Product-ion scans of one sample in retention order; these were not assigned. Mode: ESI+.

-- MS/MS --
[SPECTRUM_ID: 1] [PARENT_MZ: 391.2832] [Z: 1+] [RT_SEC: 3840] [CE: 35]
mass/charge,Int.
121.091,0.19
125.055,0.33
144.901,0.46
146.898,0.52
148.937,0.96
167.008,0.30
168.034,0.34
196.970,0.37
243.106,0.29
261.329,0.22
278.851,0.27
279.963,0.57
291.189,0.27
292.849,0.60
306.065,0.34
318.149,0.39
343.263,0.54
351.288,0.32
356.794,0.44
361.110,0.93
374.189,1.00
375.109,0.36

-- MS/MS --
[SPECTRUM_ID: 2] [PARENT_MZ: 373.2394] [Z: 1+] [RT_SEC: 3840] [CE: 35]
mass/charge,Int.
122.912,0.02
130.990,0.04
139.121,0.02
156.954,0.03
159.099,0.02
203.194,0.03
220.005,0.02
234.992,0.03
253.285,0.02
279.297,0.09
283.241,0.04
305.946,0.02
309.180,0.02
318.793,0.03
327.168,0.17
337.168,0.05
337.830,0.03
340.701,0.05
345.793,0.03
355.126,1.00
355.891,0.08
367.781,0.08

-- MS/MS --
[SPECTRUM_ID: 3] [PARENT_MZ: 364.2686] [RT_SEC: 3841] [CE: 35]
mass/charge,Int.
165.077,0.27
173.009,0.14
183.120,0.09
200.762,0.26
213.143,0.51
219.066,0.21
252.061,0.14
259.179,0.21
260.991,0.28
273.320,0.12
301.249,0.32
305.164,0.31
314.200,0.26
323.037,0.54
329.275,0.06
336.238,0.21
346.191,1.00
347.051,0.25
355.686,0.33

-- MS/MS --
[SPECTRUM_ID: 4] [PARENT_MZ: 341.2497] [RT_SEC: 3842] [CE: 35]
mass/charge,Int.
114.033,0.02
135.127,0.03
147.076,0.02
149.007,0.04
154.992,0.03
177.211,0.05
187.205,0.03
192.971,0.01
201.062,0.03
205.230,0.01
211.035,0.04
213.820,0.02
227.217,0.06
228.939,0.01
240.905,0.02
255.162,0.02
257.170,0.01
300.062,0.01
305.209,0.04
313.219,0.04
323.332,1.00
324.013,0.03

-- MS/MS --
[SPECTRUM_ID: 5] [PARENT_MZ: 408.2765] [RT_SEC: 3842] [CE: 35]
mass/charge,Int.
218.983,0.11
256.183,0.07
265.176,0.08
269.166,0.17
271.194,0.14
297.372,0.08
336.316,0.17
337.392,0.09
339.308,0.07
355.166,0.42
356.429,0.22
359.424,0.33
360.029,0.14
363.047,0.15
367.118,0.15
372.198,0.20
372.954,0.28
374.851,0.10
377.321,0.14
380.024,0.11
390.363,0.81
391.281,1.00

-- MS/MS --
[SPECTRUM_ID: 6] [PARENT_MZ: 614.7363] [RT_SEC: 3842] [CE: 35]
mass/charge,Int.
354.773,0.48
553.039,1.00
573.102,0.32
584.664,0.47

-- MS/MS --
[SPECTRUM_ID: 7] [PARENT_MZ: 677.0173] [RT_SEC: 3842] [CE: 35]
mass/charge,Int.
592.167,1.00

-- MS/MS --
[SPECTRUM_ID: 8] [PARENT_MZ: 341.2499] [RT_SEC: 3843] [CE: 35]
mass/charge,Int.
134.936,0.05
157.009,0.05
182.124,0.04
215.139,0.07
247.113,0.17
255.034,0.03
261.325,0.02
263.199,0.06
267.046,0.09
271.156,0.04
297.287,0.03
305.295,0.15
323.265,1.00
324.192,0.33

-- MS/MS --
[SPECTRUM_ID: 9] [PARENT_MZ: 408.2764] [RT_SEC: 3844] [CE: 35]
mass/charge,Int.
118.882,0.33
123.071,0.20
126.024,1.00
161.974,0.84
201.023,0.12
206.214,0.15
211.117,0.57
285.189,0.42
292.145,0.46
295.141,0.29
319.213,0.60
336.669,0.25
338.158,0.32
352.285,0.66
355.268,0.43
356.237,0.18
362.861,0.41
364.027,0.20
372.452,0.64
391.381,0.63

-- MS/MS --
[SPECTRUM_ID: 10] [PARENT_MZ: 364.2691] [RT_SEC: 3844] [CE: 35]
mass/charge,Int.
118.969,0.03
123.045,0.14
136.989,0.03
141.018,0.06
165.036,0.10
175.147,0.04
210.266,0.08
216.015,0.03
220.941,0.03
222.276,0.09
259.203,0.17
296.888,0.08
314.945,0.13
320.104,0.05
321.217,0.17
323.030,0.04
328.287,0.09
329.107,0.27
336.286,0.03
343.936,0.10
346.211,0.20
347.106,1.00

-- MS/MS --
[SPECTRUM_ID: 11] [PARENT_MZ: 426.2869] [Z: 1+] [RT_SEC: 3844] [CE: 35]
mass/charge,Int.
138.889,0.41
156.176,0.24
186.962,0.14
214.179,0.24
299.075,0.17
309.351,0.15
316.394,0.30
320.684,0.07
333.295,0.22
346.071,0.05
351.008,0.34
380.293,0.10
381.349,0.64
383.142,0.11
402.791,0.50
408.343,1.00
409.097,0.07

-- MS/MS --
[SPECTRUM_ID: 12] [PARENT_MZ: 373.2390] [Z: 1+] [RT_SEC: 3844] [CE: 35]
mass/charge,Int.
150.851,0.20
187.223,0.59
257.164,0.30
269.216,0.20
273.230,0.51
280.947,0.37
327.092,0.51
342.273,0.47
355.400,1.00

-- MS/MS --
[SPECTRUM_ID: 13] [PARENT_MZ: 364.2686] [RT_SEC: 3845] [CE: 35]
mass/charge,Int.
137.176,0.18
139.141,0.23
149.041,0.19
154.912,0.11
159.130,0.15
184.985,0.66
191.118,0.18
199.138,0.14
221.027,0.13
235.219,0.09
237.160,0.25
278.940,0.22
287.340,0.26
297.221,0.54
311.062,0.13
322.694,0.61
327.948,0.24
328.931,0.41
343.147,0.45
346.029,1.00
347.161,0.65

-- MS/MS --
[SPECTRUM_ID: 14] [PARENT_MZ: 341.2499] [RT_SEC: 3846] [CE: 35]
mass/charge,Int.
153.043,0.27
187.048,0.21
223.058,1.00
252.989,0.39
282.162,0.44

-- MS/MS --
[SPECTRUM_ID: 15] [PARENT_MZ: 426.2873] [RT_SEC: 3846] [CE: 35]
mass/charge,Int.
144.179,0.40
173.048,0.17
268.039,1.00
354.892,0.21
369.145,0.42
385.296,0.25
390.377,0.72

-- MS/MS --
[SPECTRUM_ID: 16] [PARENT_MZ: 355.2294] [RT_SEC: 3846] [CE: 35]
mass/charge,Int.
116.877,0.01
139.145,0.01
175.176,0.02
177.014,0.02
185.145,0.01
199.063,0.01
225.178,0.01
257.325,0.02
261.137,0.01
263.253,0.03
265.100,0.01
267.217,0.02
281.211,0.03
299.286,0.02
309.257,0.04
311.212,0.01
313.945,0.29
319.253,0.08
331.848,0.04
337.349,1.00
338.385,0.01

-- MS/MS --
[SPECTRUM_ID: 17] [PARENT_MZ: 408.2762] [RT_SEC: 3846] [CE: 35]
mass/charge,Int.
220.064,0.29
225.046,0.20
316.073,0.34
327.933,0.14
338.909,0.15
353.190,0.35
362.197,0.26
365.388,0.58
373.213,0.16
390.423,0.59
391.301,1.00

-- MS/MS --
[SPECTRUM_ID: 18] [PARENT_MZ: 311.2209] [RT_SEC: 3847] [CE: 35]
mass/charge,Int.
108.893,0.01
123.006,0.03
125.135,0.02
130.919,0.02
165.043,0.01
170.133,0.04
170.788,0.01
222.230,0.03
223.242,0.02
231.102,0.03
236.746,0.03
253.034,0.07
257.298,0.04
265.221,0.10
269.046,0.01
269.961,0.06
275.209,0.22
293.254,1.00
294.272,0.02
295.154,0.01

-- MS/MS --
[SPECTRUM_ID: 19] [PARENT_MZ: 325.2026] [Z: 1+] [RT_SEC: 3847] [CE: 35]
mass/charge,Int.
191.062,0.02
211.026,0.01
213.174,0.04
268.310,0.37
269.183,1.00
283.699,0.03
289.342,0.05
307.180,0.16
309.371,0.01

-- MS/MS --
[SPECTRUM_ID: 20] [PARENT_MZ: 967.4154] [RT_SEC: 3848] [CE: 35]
mass/charge,Int.
599.092,0.74
671.434,0.41
844.888,1.00
948.837,0.34

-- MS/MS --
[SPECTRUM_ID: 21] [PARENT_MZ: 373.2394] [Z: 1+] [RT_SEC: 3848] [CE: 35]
mass/charge,Int.
146.978,0.17
188.977,0.29
197.156,0.08
278.016,0.08
292.080,0.13
305.163,0.06
305.987,0.30
322.335,0.07
332.130,0.30
355.174,1.00
364.086,0.05

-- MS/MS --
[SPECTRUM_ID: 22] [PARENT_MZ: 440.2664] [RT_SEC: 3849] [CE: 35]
mass/charge,Int.
159.168,0.47
185.216,0.08
235.256,0.06
245.966,0.07
259.143,0.05
265.975,0.08
273.980,0.07
295.361,0.17
303.183,0.07
304.240,0.10
319.098,0.07
322.125,0.14
326.018,0.09
335.166,0.07
353.271,0.17
361.299,0.18
365.712,0.09
385.115,0.29
395.226,0.07
398.941,0.14
404.855,0.28
421.815,1.00

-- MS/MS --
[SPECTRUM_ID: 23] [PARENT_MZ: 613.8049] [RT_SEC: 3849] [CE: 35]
mass/charge,Int.
173.947,0.09
282.266,0.23
330.059,0.18
337.313,0.24
390.919,0.31
414.417,0.29
453.290,0.52
491.706,0.18
494.077,0.12
497.045,0.10
499.108,0.10
526.541,0.13
531.109,0.11
534.494,0.33
535.995,0.13
539.333,0.39
558.625,0.40
568.545,0.25
583.176,1.00
587.884,0.17
595.897,0.84
604.882,0.29

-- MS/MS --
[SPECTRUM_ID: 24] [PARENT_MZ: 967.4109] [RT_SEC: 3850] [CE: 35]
mass/charge,Int.
844.788,1.00

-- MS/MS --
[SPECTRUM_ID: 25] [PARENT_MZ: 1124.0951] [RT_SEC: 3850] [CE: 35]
mass/charge,Int.
1011.605,1.00

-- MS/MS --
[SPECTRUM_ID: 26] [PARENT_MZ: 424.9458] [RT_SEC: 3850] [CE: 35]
mass/charge,Int.
156.924,0.27
164.958,0.16
197.152,0.23
207.185,0.48
257.241,0.27
325.093,0.15
331.279,0.42
345.163,0.24
363.305,0.12
366.407,0.18
379.097,0.11
384.384,0.33
393.377,0.60
406.440,1.00
407.693,0.88

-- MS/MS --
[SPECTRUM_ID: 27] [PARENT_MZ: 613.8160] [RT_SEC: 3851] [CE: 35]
mass/charge,Int.
372.044,0.60
455.276,0.50
469.033,0.78
525.545,1.00
573.241,0.38

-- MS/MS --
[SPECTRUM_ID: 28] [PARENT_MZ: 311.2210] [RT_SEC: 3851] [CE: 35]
mass/charge,Int.
113.119,0.02
127.043,0.02
131.109,0.02
136.988,0.04
140.921,0.01
152.981,0.02
167.148,0.02
168.998,0.03
171.181,0.01
176.938,0.02
193.097,0.02
204.979,0.01
210.944,0.01
233.101,0.01
239.111,0.03
252.950,0.08
265.266,0.02
267.205,0.01
275.270,0.14
293.214,1.00

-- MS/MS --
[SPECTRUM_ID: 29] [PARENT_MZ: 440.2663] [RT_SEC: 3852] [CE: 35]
mass/charge,Int.
165.117,0.15
170.808,0.05
184.934,0.06
213.229,0.20
227.121,0.07
271.978,0.06
273.053,0.10
276.948,0.07
288.912,0.14
290.864,0.08
292.240,0.12
294.958,0.05
351.387,0.05
353.189,0.18
366.701,0.15
371.046,0.11
375.339,0.11
380.364,0.23
387.035,0.05
404.179,0.42
422.090,1.00
423.095,0.11

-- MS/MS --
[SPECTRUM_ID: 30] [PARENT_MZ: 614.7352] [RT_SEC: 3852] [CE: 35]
mass/charge,Int.
395.438,0.43
427.051,0.25
446.414,0.37
477.298,0.20
518.007,0.29
537.274,0.57
595.946,0.62
597.345,0.16
606.163,1.00

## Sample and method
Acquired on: LTQ-FT (Thermo Fisher Scientific)
Sample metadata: blank or medium control
Project: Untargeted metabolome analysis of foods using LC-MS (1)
